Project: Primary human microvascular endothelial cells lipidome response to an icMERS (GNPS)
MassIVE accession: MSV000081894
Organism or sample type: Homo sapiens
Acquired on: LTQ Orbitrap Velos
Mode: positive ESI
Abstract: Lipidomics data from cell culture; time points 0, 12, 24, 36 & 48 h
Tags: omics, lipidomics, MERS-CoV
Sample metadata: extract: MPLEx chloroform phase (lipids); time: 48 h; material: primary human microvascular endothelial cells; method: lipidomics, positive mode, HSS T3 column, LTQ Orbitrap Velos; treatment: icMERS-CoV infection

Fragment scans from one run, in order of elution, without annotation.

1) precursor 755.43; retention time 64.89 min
264.318 : 2, 279.215 : 2, 340.040 : 20
340.977 : 10, 342.001 : 19, 361.428 : 32
362.444 : 20, 363.415 : 21, 379.435 : 100
380.422 : 57, 381.428 : 70, 453.469 : 2
698.089 : 5, 698.711 : 13, 699.606 : 7
736.865 : 14, 738.284 : 95, 738.918 : 3

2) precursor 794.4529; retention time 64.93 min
95.085 : 3, 109.101 : 3, 123.117 : 7
139.072 : 3, 184.073 : 100, 197.114 : 5
252.267 : 3, 255.157 : 5, 264.268 : 21
271.152 : 7, 313.198 : 13, 341.228 : 4
355.245 : 5, 368.351 : 21, 521.430 : 3
577.511 : 4, 719.645 : 4, 737.595 : 6

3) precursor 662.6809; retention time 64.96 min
266.301 : 2, 338.382 : 4, 364.388 : 7
394.402 : 3, 551.327 : 6, 562.706 : 2
564.616 : 2, 602.751 : 5, 603.776 : 2
604.744 : 3, 606.737 : 5, 607.452 : 49
616.680 : 5, 618.794 : 2, 626.669 : 5
630.663 : 5, 644.749 : 100, 645.775 : 13

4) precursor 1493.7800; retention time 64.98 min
631.723 : 25, 638.635 : 37, 757.833 : 25
784.966 : 37, 785.706 : 25, 889.688 : 87
892.874 : 39, 905.871 : 49, 916.792 : 44
933.736 : 45, 1036.087 : 28, 1062.308 : 60
1104.893 : 55, 1236.962 : 43, 1325.939 : 25
1429.538 : 35, 1476.288 : 100, 1477.135 : 25

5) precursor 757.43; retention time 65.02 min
341.067 : 4, 342.050 : 20, 343.159 : 11
361.388 : 13, 363.421 : 29, 364.430 : 5
379.361 : 27, 380.408 : 57, 381.403 : 86
382.460 : 16, 502.810 : 4, 673.807 : 5
697.846 : 6, 701.659 : 5, 737.719 : 4
738.850 : 12, 740.154 : 100, 741.048 : 5

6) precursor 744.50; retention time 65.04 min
184.106 : 10, 461.383 : 3, 473.349 : 4
476.508 : 4, 517.670 : 4, 603.528 : 43
644.667 : 4, 684.799 : 9, 685.769 : 5
686.747 : 9, 698.738 : 3, 700.847 : 4
707.810 : 5, 708.754 : 8, 714.793 : 5
725.903 : 40, 726.767 : 100, 727.712 : 7

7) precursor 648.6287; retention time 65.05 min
137.101 : 2, 193.188 : 3, 282.244 : 2
300.259 : 5, 324.395 : 2, 380.456 : 2
562.534 : 2, 588.588 : 4, 592.582 : 5
602.620 : 3, 604.671 : 3, 612.706 : 7
613.668 : 3, 616.592 : 5, 618.648 : 2
620.779 : 2, 630.656 : 100, 631.630 : 21

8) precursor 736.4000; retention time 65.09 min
184.073 : 100, 185.008 : 5, 185.077 : 22
186.077 : 7, 255.157 : 23, 283.191 : 9
297.207 : 9, 340.679 : 6, 410.185 : 5
515.430 : 5, 617.503 : 6, 621.206 : 6
646.814 : 6, 670.482 : 6, 707.704 : 5

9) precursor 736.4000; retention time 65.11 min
184.091 : 28, 255.261 : 13, 536.781 : 8
551.670 : 8, 563.712 : 7, 564.642 : 6
622.749 : 7, 660.835 : 6, 675.786 : 6
676.829 : 14, 678.813 : 7, 679.810 : 7
680.677 : 8, 700.836 : 14, 701.697 : 40
717.880 : 49, 718.815 : 100, 719.828 : 24

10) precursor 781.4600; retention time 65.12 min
184.073 : 100, 218.794 : 38, 368.079 : 36
430.907 : 31, 430.925 : 31, 464.974 : 39
507.978 : 47, 648.698 : 55, 666.476 : 43
674.429 : 44, 706.731 : 44, 720.759 : 43

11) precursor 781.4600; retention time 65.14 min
390.399 : 19, 392.367 : 32, 393.357 : 18
479.409 : 24, 480.539 : 19, 481.525 : 15
482.404 : 21, 507.345 : 14, 605.641 : 13
606.721 : 14, 639.685 : 51, 640.658 : 99
706.777 : 15, 720.761 : 32, 725.663 : 30
762.776 : 58, 763.767 : 100, 764.568 : 24

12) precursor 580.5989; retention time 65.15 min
203.102 : 3, 225.237 : 4, 256.299 : 3
296.371 : 4, 313.372 : 6, 314.355 : 8
323.375 : 4, 392.440 : 3, 506.612 : 4
525.461 : 4, 528.594 : 12, 535.636 : 8
545.854 : 9, 546.630 : 100, 547.604 : 5
562.679 : 27, 563.663 : 37, 564.644 : 29

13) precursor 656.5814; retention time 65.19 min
262.273 : 4, 264.288 : 2, 411.412 : 19
439.433 : 100, 467.455 : 20, 495.462 : 2
626.649 : 1, 638.670 : 13

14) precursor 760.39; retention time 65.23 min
184.037 : 100, 280.997 : 72, 281.976 : 31
282.981 : 37, 299.027 : 18, 300.983 : 7
340.960 : 8, 342.937 : 11, 357.119 : 8
429.083 : 21, 430.156 : 17, 431.106 : 34
503.080 : 30, 504.123 : 30, 505.093 : 81
699.684 : 8, 741.743 : 46, 742.777 : 42

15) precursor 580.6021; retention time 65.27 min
123.115 : 4, 167.133 : 5, 256.272 : 2
284.325 : 1, 313.369 : 7, 314.372 : 2
423.497 : 2, 506.732 : 3, 522.589 : 3
527.586 : 12, 534.596 : 7, 545.592 : 100
546.622 : 2, 561.703 : 3, 562.727 : 15
563.645 : 34

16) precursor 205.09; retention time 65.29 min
135.117 : 79, 149.132 : 100, 205.087 : 99

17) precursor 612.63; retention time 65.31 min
151.142 : 2, 153.157 : 2, 155.188 : 3
169.197 : 2, 191.125 : 3, 262.268 : 100
355.070 : 7, 356.189 : 3, 357.115 : 5
368.383 : 8, 505.613 : 3, 540.608 : 3
547.703 : 3, 559.666 : 2, 577.577 : 3
593.659 : 5, 594.658 : 19, 595.593 : 7

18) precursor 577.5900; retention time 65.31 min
95.085 : 13, 97.101 : 12, 109.101 : 21
111.117 : 11, 121.101 : 7, 123.117 : 20
125.096 : 6, 125.132 : 7, 129.091 : 7
137.133 : 13, 149.133 : 11, 151.148 : 9
163.148 : 6, 165.164 : 6, 191.179 : 5
265.252 : 5, 559.583 : 15, 577.598 : 100

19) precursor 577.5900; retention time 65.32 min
123.154 : 3, 137.097 : 5, 181.150 : 3
191.198 : 3, 265.229 : 3, 310.345 : 3
366.375 : 3, 367.312 : 3, 501.565 : 3
519.541 : 4, 520.532 : 3, 521.464 : 8
535.522 : 5, 541.582 : 18, 558.625 : 18
559.600 : 100, 560.633 : 4, 577.595 : 46

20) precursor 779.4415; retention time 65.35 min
339.962 : 19, 371.066 : 22, 372.042 : 9
373.023 : 7, 405.441 : 14, 552.174 : 5
566.158 : 7, 580.280 : 7, 594.285 : 6
608.275 : 6, 622.341 : 7, 636.278 : 7
650.302 : 7, 664.322 : 6, 678.311 : 5
744.711 : 7, 760.881 : 8, 762.417 : 100

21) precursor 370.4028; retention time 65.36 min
216.237 : 100, 282.339 : 5

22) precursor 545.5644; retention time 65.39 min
121.070 : 3, 123.130 : 5, 125.125 : 4
135.152 : 3, 149.107 : 4, 151.072 : 3
153.179 : 3, 177.214 : 5, 191.158 : 15
205.236 : 3, 219.164 : 2, 233.240 : 6
275.244 : 3, 487.514 : 9, 489.478 : 4
509.606 : 3, 527.537 : 100, 528.517 : 9

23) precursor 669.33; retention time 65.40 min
311.294 : 18, 324.362 : 90, 352.393 : 36
482.493 : 30, 492.551 : 18, 496.509 : 63
510.524 : 66, 524.539 : 74, 525.543 : 18
538.555 : 84, 539.558 : 19, 552.571 : 100
553.575 : 22, 566.587 : 85, 567.590 : 22
580.603 : 56, 594.617 : 19, 650.687 : 52

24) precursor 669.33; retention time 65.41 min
295.294 : 8, 324.349 : 11, 340.117 : 5
352.425 : 6, 496.566 : 8, 510.588 : 8
524.603 : 10, 538.589 : 9, 552.594 : 12
553.607 : 5, 566.646 : 11, 567.629 : 5
580.655 : 7, 613.528 : 7, 632.734 : 5
650.747 : 100, 651.727 : 70, 652.431 : 10

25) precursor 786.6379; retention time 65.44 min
95.085 : 5, 97.101 : 4, 109.101 : 5
111.117 : 2, 123.117 : 3, 184.073 : 35
239.237 : 3, 257.248 : 4, 294.315 : 7
313.274 : 100, 321.315 : 4, 364.261 : 2
367.321 : 4, 376.394 : 7, 392.293 : 15
395.352 : 94, 423.383 : 16, 474.371 : 19

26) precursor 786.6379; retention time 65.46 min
184.129 : 3, 294.312 : 2, 313.245 : 11
364.233 : 11, 392.285 : 74, 395.337 : 25
420.296 : 3, 423.391 : 5, 439.479 : 1
446.367 : 1, 474.353 : 100, 475.008 : 3
645.731 : 3, 726.757 : 1, 767.877 : 3
768.704 : 25

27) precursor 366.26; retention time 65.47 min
97.093 : 8, 123.150 : 10, 163.134 : 8
194.218 : 7, 198.234 : 9, 212.178 : 11
213.129 : 10, 254.175 : 17, 282.291 : 19
296.272 : 10, 307.274 : 18, 309.273 : 17
311.361 : 17, 321.222 : 7, 324.282 : 18
339.336 : 18, 348.301 : 100, 350.243 : 7

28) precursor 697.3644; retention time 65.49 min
311.340 : 12, 323.283 : 74, 339.984 : 24
355.113 : 16, 356.404 : 78, 357.374 : 23
413.402 : 12, 427.386 : 9, 429.323 : 8
585.497 : 9, 639.674 : 14, 640.545 : 38
641.540 : 61, 661.687 : 5, 668.815 : 5
678.725 : 47, 679.663 : 100, 680.385 : 58

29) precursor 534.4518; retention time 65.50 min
155.184 : 7, 266.330 : 8, 268.285 : 12
280.265 : 6, 284.314 : 14, 296.329 : 15
366.336 : 5, 450.480 : 5, 476.516 : 19
478.533 : 7, 490.531 : 9, 492.537 : 7
498.599 : 5, 502.595 : 5, 506.661 : 11
515.580 : 16, 516.575 : 100, 517.685 : 18

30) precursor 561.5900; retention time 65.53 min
137.109 : 4, 151.116 : 5, 165.185 : 6
179.188 : 4, 193.240 : 4, 351.414 : 4
379.387 : 4, 393.400 : 6, 435.414 : 4
449.497 : 4, 477.513 : 5, 503.530 : 9
515.557 : 4, 519.596 : 5, 525.586 : 8
542.872 : 9, 543.605 : 100, 544.601 : 6

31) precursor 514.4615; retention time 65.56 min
119.049 : 1, 135.080 : 1, 147.081 : 32
148.076 : 3, 190.123 : 44, 324.363 : 9
356.389 : 1, 469.439 : 1, 470.436 : 79
514.461 : 100

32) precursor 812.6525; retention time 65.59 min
184.042 : 1, 339.306 : 13, 364.339 : 1
390.317 : 13, 392.323 : 8, 395.460 : 1
418.386 : 6, 421.411 : 3, 423.444 : 5
446.398 : 6, 449.450 : 1, 474.419 : 100
500.440 : 4, 627.594 : 3, 671.760 : 7
756.695 : 4, 793.821 : 3, 794.781 : 19

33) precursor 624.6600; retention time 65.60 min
284.295 : 1, 296.332 : 3, 297.335 : 1
300.326 : 6, 310.311 : 1, 311.314 : 1
312.327 : 1, 324.336 : 1, 352.394 : 3
353.398 : 2, 356.389 : 4, 357.393 : 1
367.377 : 2, 368.389 : 2, 605.644 : 5
606.663 : 4, 607.665 : 1, 624.661 : 100

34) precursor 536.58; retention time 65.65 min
268.283 : 8, 270.277 : 9, 284.327 : 13
340.373 : 11, 438.456 : 69, 478.526 : 10
480.471 : 7, 500.673 : 8, 501.574 : 9
502.974 : 11, 518.551 : 100, 519.350 : 50

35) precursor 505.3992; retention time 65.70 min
109.146 : 12, 123.054 : 17, 137.002 : 11
151.137 : 15, 179.172 : 5, 235.288 : 6
264.292 : 8, 309.321 : 5, 351.362 : 8
379.350 : 11, 417.675 : 6, 421.465 : 14
432.502 : 7, 435.502 : 6, 459.538 : 7
486.506 : 11, 487.526 : 100, 488.511 : 12

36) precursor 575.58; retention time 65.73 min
267.281 : 9, 281.297 : 8, 295.318 : 7
309.302 : 10, 337.354 : 7, 351.394 : 10
393.423 : 8, 407.414 : 9, 421.448 : 7
435.446 : 7, 449.463 : 8, 491.500 : 8
517.612 : 9, 519.543 : 7, 539.612 : 11
556.677 : 9, 557.645 : 100, 558.623 : 7

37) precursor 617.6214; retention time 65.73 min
95.085 : 1, 109.101 : 1, 121.101 : 1
123.117 : 1, 238.253 : 3, 250.253 : 25
252.269 : 13, 264.269 : 100, 268.264 : 5
278.248 : 3, 278.284 : 2, 282.279 : 20
334.311 : 1, 352.394 : 1, 354.373 : 2
600.610 : 3

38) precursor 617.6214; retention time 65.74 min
250.269 : 16, 264.321 : 66, 268.315 : 2
278.300 : 3, 282.296 : 6, 296.365 : 1
354.434 : 5, 368.434 : 1, 544.649 : 1
558.627 : 1, 559.709 : 1, 560.691 : 2
581.692 : 1, 582.701 : 1, 588.669 : 18
600.029 : 14, 600.709 : 100, 601.317 : 5

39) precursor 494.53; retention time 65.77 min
370.443 : 68, 439.255 : 65, 476.482 : 100

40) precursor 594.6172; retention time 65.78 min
95.085 : 2, 112.112 : 3, 239.237 : 7
252.268 : 3, 266.284 : 2, 267.268 : 29
270.279 : 10, 280.300 : 3, 284.295 : 12
294.315 : 2, 295.300 : 36, 298.310 : 12
312.326 : 10, 323.331 : 17, 326.342 : 8
340.357 : 5, 576.608 : 60, 594.618 : 100

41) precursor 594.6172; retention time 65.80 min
267.285 : 23, 270.330 : 11, 283.295 : 2
284.324 : 8, 295.344 : 32, 298.352 : 18
312.373 : 8, 323.391 : 17, 325.352 : 3
326.402 : 15, 339.376 : 3, 340.388 : 6
354.388 : 3, 367.412 : 3, 559.685 : 11
575.818 : 4, 576.734 : 100, 577.626 : 71

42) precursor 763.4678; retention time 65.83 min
184.040 : 25, 185.096 : 3, 322.042 : 8
389.403 : 21, 407.362 : 53, 450.352 : 3
578.550 : 8, 621.667 : 33, 622.663 : 100
688.812 : 4, 702.714 : 12, 703.694 : 7
704.834 : 3, 727.758 : 5, 728.775 : 5
744.775 : 27, 745.770 : 26, 746.657 : 19

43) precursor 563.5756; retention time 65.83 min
95.085 : 61, 97.101 : 67, 99.081 : 27
109.101 : 93, 111.117 : 53, 121.101 : 20
123.117 : 100, 125.096 : 24, 125.132 : 31
135.117 : 21, 137.132 : 45, 149.131 : 28
151.148 : 34, 167.143 : 18, 284.296 : 25
505.537 : 26, 535.563 : 27, 545.565 : 36

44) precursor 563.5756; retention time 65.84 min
123.099 : 4, 151.151 : 4, 153.107 : 3
165.133 : 4, 167.172 : 3, 177.193 : 7
191.183 : 5, 219.217 : 3, 479.526 : 4
505.533 : 62, 513.530 : 33, 527.564 : 19
531.547 : 24, 534.577 : 4, 535.555 : 4
544.651 : 16, 545.583 : 100, 546.588 : 11

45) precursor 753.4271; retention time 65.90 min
195.196 : 1, 277.261 : 1, 340.100 : 18
361.416 : 33, 378.307 : 2, 379.423 : 100
396.452 : 1, 696.716 : 2, 697.671 : 2
734.534 : 5, 735.799 : 16, 736.482 : 28

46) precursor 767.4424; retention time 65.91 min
340.021 : 17, 365.375 : 6, 375.358 : 38
393.395 : 100, 467.466 : 2, 493.530 : 2
647.866 : 1, 650.790 : 2, 655.578 : 1
693.800 : 2, 709.804 : 3, 710.643 : 4
711.646 : 16, 731.852 : 1, 732.868 : 1
748.823 : 8, 749.878 : 30, 750.653 : 19

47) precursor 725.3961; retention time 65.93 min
333.294 : 27, 339.959 : 25, 351.318 : 100
364.289 : 6, 365.329 : 5, 594.674 : 5
613.606 : 3, 651.609 : 4, 654.558 : 3
666.633 : 3, 667.654 : 8, 668.567 : 8
669.547 : 23, 690.719 : 3, 697.781 : 9
706.725 : 22, 707.679 : 60, 708.376 : 50

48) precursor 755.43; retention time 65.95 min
340.039 : 15, 342.090 : 12, 379.417 : 55
380.450 : 25, 607.705 : 6, 608.683 : 7
629.709 : 16, 630.634 : 6, 642.572 : 6
695.936 : 10, 697.754 : 14, 698.788 : 17
699.718 : 19, 710.070 : 6, 719.892 : 7
736.860 : 36, 737.836 : 100, 738.639 : 40

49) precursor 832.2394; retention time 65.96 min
147.066 : 8, 149.045 : 29, 184.073 : 100
185.077 : 13, 221.084 : 41, 225.043 : 15
239.095 : 15, 266.999 : 8, 281.051 : 39
285.010 : 19, 299.062 : 30, 341.018 : 21
344.977 : 7, 355.070 : 93, 359.028 : 19
400.985 : 10, 415.037 : 23, 429.088 : 6

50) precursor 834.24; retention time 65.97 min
149.045 : 51, 184.073 : 18, 221.084 : 64
225.043 : 25, 239.095 : 22, 281.051 : 56
282.051 : 18, 283.048 : 22, 285.009 : 28
299.061 : 43, 301.059 : 18, 341.018 : 22
355.070 : 100, 356.070 : 53, 357.067 : 70
359.029 : 21, 415.037 : 19, 417.035 : 20

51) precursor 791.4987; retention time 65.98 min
184.102 : 2, 319.329 : 2, 321.960 : 21
333.319 : 2, 347.396 : 2, 417.465 : 52
434.749 : 8, 435.448 : 100, 605.606 : 6
606.612 : 28, 649.661 : 5, 650.677 : 1
772.052 : 1, 773.004 : 5, 774.279 : 26

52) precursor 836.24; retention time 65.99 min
149.045 : 100, 151.042 : 34, 221.084 : 75
223.081 : 43, 225.043 : 31, 281.051 : 60
282.051 : 37, 283.048 : 57, 285.010 : 49
286.009 : 30, 287.007 : 54, 299.062 : 49
300.061 : 29, 301.059 : 50, 343.015 : 31
355.070 : 31, 356.071 : 32, 357.067 : 57

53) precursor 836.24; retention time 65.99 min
267.096 : 8, 268.988 : 8, 281.070 : 17
282.062 : 11, 283.034 : 17, 355.083 : 50
356.060 : 47, 357.049 : 100, 358.069 : 40
359.113 : 28, 430.161 : 7, 431.116 : 11
476.423 : 15, 505.121 : 13, 506.119 : 9
507.159 : 10, 581.127 : 7, 818.966 : 10

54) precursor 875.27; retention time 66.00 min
184.129 : 10, 601.733 : 13, 629.618 : 14
689.005 : 12, 689.952 : 9, 690.899 : 11
745.766 : 12, 786.992 : 10, 787.890 : 13
814.916 : 15, 815.852 : 22, 816.797 : 15
817.896 : 16, 828.881 : 13, 839.976 : 10
856.901 : 40, 857.879 : 100, 858.848 : 12

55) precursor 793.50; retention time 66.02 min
292.330 : 5, 322.036 : 20, 323.063 : 10
324.072 : 17, 417.473 : 50, 435.500 : 100
436.529 : 49, 437.525 : 88, 520.796 : 7
608.646 : 8, 647.893 : 11, 669.786 : 19
737.785 : 11, 748.033 : 6, 758.956 : 6
775.049 : 17, 776.307 : 80, 777.083 : 7

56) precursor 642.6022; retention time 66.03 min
204.153 : 7, 268.282 : 8, 292.234 : 7
313.309 : 5, 325.356 : 5, 341.315 : 73
426.495 : 7, 428.461 : 25, 510.715 : 25
579.673 : 67, 584.678 : 8, 586.560 : 42
606.705 : 9, 607.646 : 75, 608.808 : 11
623.768 : 12, 624.690 : 100, 625.585 : 33

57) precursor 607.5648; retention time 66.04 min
137.091 : 11, 151.156 : 9, 153.176 : 3
165.189 : 5, 179.167 : 5, 193.171 : 5
249.230 : 19, 267.217 : 100, 285.239 : 3
323.335 : 8, 325.281 : 6, 341.294 : 3
495.419 : 3, 550.635 : 4, 551.347 : 22
588.640 : 20, 589.649 : 30, 590.667 : 7

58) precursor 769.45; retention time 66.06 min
340.047 : 16, 342.068 : 15, 375.451 : 26
376.388 : 17, 377.452 : 15, 393.385 : 69
395.373 : 56, 468.524 : 12, 496.394 : 12
628.664 : 26, 657.768 : 11, 710.771 : 11
711.836 : 36, 712.758 : 20, 713.622 : 28
750.700 : 42, 751.766 : 100, 752.619 : 50

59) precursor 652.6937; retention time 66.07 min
324.370 : 5, 340.362 : 6, 352.381 : 6
368.414 : 4, 482.431 : 5, 589.664 : 6
606.680 : 11, 616.716 : 11, 633.810 : 6
634.734 : 100, 635.698 : 30

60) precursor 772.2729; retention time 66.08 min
147.066 : 11, 149.045 : 44, 167.055 : 6
184.074 : 3, 207.032 : 17, 209.011 : 4
221.084 : 100, 225.043 : 59, 227.022 : 2
239.095 : 35, 281.051 : 38, 285.010 : 2
295.103 : 26, 299.062 : 30, 313.114 : 3
341.019 : 2, 355.070 : 12, 369.122 : 10

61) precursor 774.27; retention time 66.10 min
147.066 : 14, 149.045 : 55, 184.073 : 15
207.033 : 17, 221.084 : 100, 222.085 : 28
223.081 : 28, 225.043 : 61, 226.043 : 15
227.039 : 16, 239.095 : 36, 240.096 : 10
281.051 : 31, 282.051 : 13, 283.048 : 15
295.103 : 20, 299.062 : 25, 301.059 : 12

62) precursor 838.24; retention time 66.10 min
149.045 : 53, 151.042 : 28, 184.073 : 73
221.085 : 43, 222.085 : 30, 223.081 : 49
281.051 : 21, 282.053 : 21, 283.048 : 51
284.049 : 25, 287.007 : 27, 301.059 : 42
343.014 : 25, 355.069 : 28, 356.071 : 33
357.068 : 100, 358.067 : 59, 359.066 : 69

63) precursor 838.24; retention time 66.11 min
283.038 : 21, 355.115 : 25, 356.082 : 43
357.078 : 100, 358.093 : 63, 359.072 : 75
360.092 : 21, 433.130 : 16, 474.476 : 20
477.517 : 22, 500.533 : 22, 507.254 : 17
761.601 : 20, 778.945 : 18, 779.849 : 17
791.754 : 23, 819.910 : 26, 820.916 : 45

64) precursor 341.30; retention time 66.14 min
81.072 : 20, 95.096 : 33, 97.070 : 33
99.079 : 3, 103.123 : 2, 109.073 : 25
123.146 : 19, 125.156 : 5, 137.137 : 21
151.119 : 9, 153.187 : 4, 193.198 : 4
215.254 : 3, 267.216 : 54, 285.274 : 100
323.274 : 5, 324.965 : 8, 325.957 : 6

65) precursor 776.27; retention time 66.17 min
147.066 : 19, 149.045 : 71, 151.042 : 27
184.073 : 62, 207.032 : 20, 221.084 : 100
222.085 : 53, 223.081 : 78, 225.043 : 66
226.043 : 28, 227.040 : 41, 239.095 : 37
241.091 : 27, 281.051 : 32, 283.048 : 36
297.101 : 21, 299.061 : 21, 301.059 : 25

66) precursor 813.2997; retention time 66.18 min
184.033 : 25, 392.387 : 3, 420.337 : 2
421.401 : 3, 474.369 : 11, 475.409 : 11
476.350 : 3, 501.459 : 2, 629.589 : 20
673.659 : 100, 702.796 : 3, 753.738 : 3
755.879 : 4, 756.821 : 2, 757.725 : 4
777.808 : 3, 795.805 : 28, 796.839 : 18

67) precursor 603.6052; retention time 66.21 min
351.350 : 6, 379.400 : 8, 393.388 : 7
407.399 : 7, 421.443 : 8, 435.418 : 8
449.444 : 9, 463.502 : 9, 477.468 : 10
491.484 : 8, 505.539 : 8, 519.495 : 10
533.586 : 6, 545.606 : 8, 547.620 : 7
567.601 : 14, 584.850 : 9, 585.629 : 100

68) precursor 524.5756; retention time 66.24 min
268.304 : 25, 272.333 : 6, 286.291 : 6
356.440 : 8, 506.672 : 100, 507.602 : 92

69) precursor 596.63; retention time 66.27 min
173.162 : 9, 201.114 : 25, 239.282 : 15
240.254 : 14, 267.283 : 27, 268.279 : 36
269.201 : 10, 295.278 : 23, 296.328 : 45
323.399 : 16, 324.381 : 32, 328.335 : 12
521.604 : 13, 543.653 : 10, 561.671 : 36
577.682 : 11, 578.645 : 63, 579.608 : 100

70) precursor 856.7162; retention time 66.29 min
184.053 : 88, 592.506 : 2, 673.778 : 1
715.703 : 100, 768.922 : 1, 796.870 : 4
797.879 : 1, 798.866 : 1, 837.855 : 4
838.868 : 10

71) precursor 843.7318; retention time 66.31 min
184.034 : 100, 587.487 : 1, 657.687 : 1
658.607 : 5, 702.696 : 2, 719.714 : 1
783.814 : 5, 784.758 : 2, 785.750 : 3
797.931 : 2, 807.749 : 2, 824.902 : 5
825.794 : 43

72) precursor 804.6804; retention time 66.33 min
184.037 : 100, 566.560 : 2, 619.625 : 4
663.648 : 22, 741.918 : 1, 743.812 : 2
744.794 : 2, 745.694 : 1, 746.728 : 2
759.933 : 1, 768.872 : 2, 769.827 : 4
785.822 : 6, 786.830 : 13, 787.819 : 9

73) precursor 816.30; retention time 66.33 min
95.957 : 4, 104.850 : 3, 109.101 : 6
125.001 : 4, 177.968 : 3, 180.845 : 3
184.073 : 100, 263.864 : 3, 323.725 : 3
352.431 : 3, 353.912 : 3, 398.037 : 4
523.128 : 4, 530.532 : 3, 579.490 : 4
803.510 : 3

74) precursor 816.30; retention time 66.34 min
184.073 : 100, 631.677 : 19, 674.753 : 10
675.665 : 9, 699.774 : 4, 727.905 : 5
741.780 : 5, 755.876 : 12, 756.916 : 12
757.849 : 7, 759.790 : 10, 760.707 : 6
769.880 : 4, 770.923 : 5, 779.818 : 7
797.787 : 65, 798.806 : 54, 799.671 : 4
